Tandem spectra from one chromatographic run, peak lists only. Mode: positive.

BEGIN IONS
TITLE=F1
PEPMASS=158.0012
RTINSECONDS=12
60.987 21
63.003 8
72.986 32
78.995 34
88.990 12
96.985 4
97.006 43
106.990 100
116.975 40
123.021 3
125.001 48
134.984 5
138.959 4
148.018 4
END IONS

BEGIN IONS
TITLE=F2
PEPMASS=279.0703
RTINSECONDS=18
69.033 10
71.012 11
81.033 14
85.027 29
86.032 2
87.041 2
89.021 8
97.027 100
98.030 3
99.006 5
99.043 17
101.021 8
109.027 22
115.038 6
117.012 2
127.037 50
145.046 6
215.055 4
END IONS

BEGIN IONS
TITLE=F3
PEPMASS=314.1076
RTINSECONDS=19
69.032 6
81.032 15
85.027 32
89.022 18
97.027 75
99.005 8
99.043 20
101.021 7
109.027 56
117.016 12
127.038 100
143.034 7
145.048 69
189.039 6
215.054 11
233.065 6
243.049 9
261.059 16
END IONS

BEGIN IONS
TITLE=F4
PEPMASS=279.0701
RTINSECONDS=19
69.032 9
71.012 5
81.033 11
85.027 23
89.022 7
97.027 100
98.030 5
99.007 10
99.041 12
101.021 7
103.038 2
109.027 19
115.037 4
117.017 3
127.038 36
128.040 2
131.032 3
145.047 6
END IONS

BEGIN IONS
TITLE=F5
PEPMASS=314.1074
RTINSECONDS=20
69.032 8
81.031 8
85.027 28
89.022 20
97.027 84
99.006 10
99.043 21
101.021 8
109.026 55
117.016 10
127.038 100
128.040 7
131.032 7
143.033 7
145.047 65
189.038 11
243.051 8
261.061 14
END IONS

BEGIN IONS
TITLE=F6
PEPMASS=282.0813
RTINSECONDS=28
71.012 16
85.027 4
89.022 19
97.026 5
99.007 19
100.011 3
103.038 100
104.041 6
109.030 3
110.976 3
113.021 16
131.032 11
149.043 3
201.037 10
219.050 8
END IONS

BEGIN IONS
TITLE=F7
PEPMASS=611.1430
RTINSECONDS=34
109.027 2
127.037 9
145.049 6
175.060 3
287.036 100
288.041 15
289.044 3
315.066 3
319.063 3
333.078 4
347.095 74
348.097 11
349.066 5
349.096 4
365.106 2
449.092 3
463.105 4
611.146 12
END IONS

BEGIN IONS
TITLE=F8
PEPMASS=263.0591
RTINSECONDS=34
105.001 40
114.006 100
117.001 17
126.006 28
128.021 20
130.999 17
140.003 77
144.980 15
154.000 27
154.019 44
158.995 21
168.016 19
172.975 28
177.007 15
182.032 24
190.984 30
208.995 24
219.018 15
END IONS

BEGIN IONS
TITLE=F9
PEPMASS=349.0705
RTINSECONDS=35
149.001 13
151.053 6
159.022 3
161.037 2
177.033 13
185.041 100
186.044 7
187.049 2
203.049 4
205.027 12
205.064 4
223.037 3
347.094 8
END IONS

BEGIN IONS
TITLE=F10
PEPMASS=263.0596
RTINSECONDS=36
91.005 12
95.995 17
105.001 45
114.006 100
126.006 31
128.021 20
130.997 25
140.003 97
149.009 14
154.019 46
158.995 19
168.017 24
172.974 25
177.008 16
182.033 28
190.985 24
208.995 23
219.017 13
END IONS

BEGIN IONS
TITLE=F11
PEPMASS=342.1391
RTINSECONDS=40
105.001 15
114.006 42
117.001 12
126.007 22
127.038 14
128.021 30
130.998 21
140.003 100
145.015 13
149.009 18
154.019 84
163.007 17
168.017 58
177.020 13
181.071 18
182.032 88
190.984 14
219.017 14
END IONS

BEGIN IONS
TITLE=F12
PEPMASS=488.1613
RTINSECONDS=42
89.022 4
97.027 6
99.005 5
109.027 15
117.055 8
127.036 14
129.053 23
145.046 20
157.048 29
175.058 100
176.065 9
181.072 9
201.008 4
249.044 6
283.076 5
301.091 19
302.094 5
319.100 22
END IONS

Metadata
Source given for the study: food metagenome
Acquired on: maXis
Study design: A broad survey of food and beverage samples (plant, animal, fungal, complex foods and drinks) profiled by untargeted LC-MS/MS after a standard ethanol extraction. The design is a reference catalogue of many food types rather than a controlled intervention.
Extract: ethanol-water (19:1)
Method: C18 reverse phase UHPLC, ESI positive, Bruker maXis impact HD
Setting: solid material, frozen
Food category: food_source_plant
Material: Hard_candy
Study: GFOP - Food - Beverage - Data set 1
Keywords: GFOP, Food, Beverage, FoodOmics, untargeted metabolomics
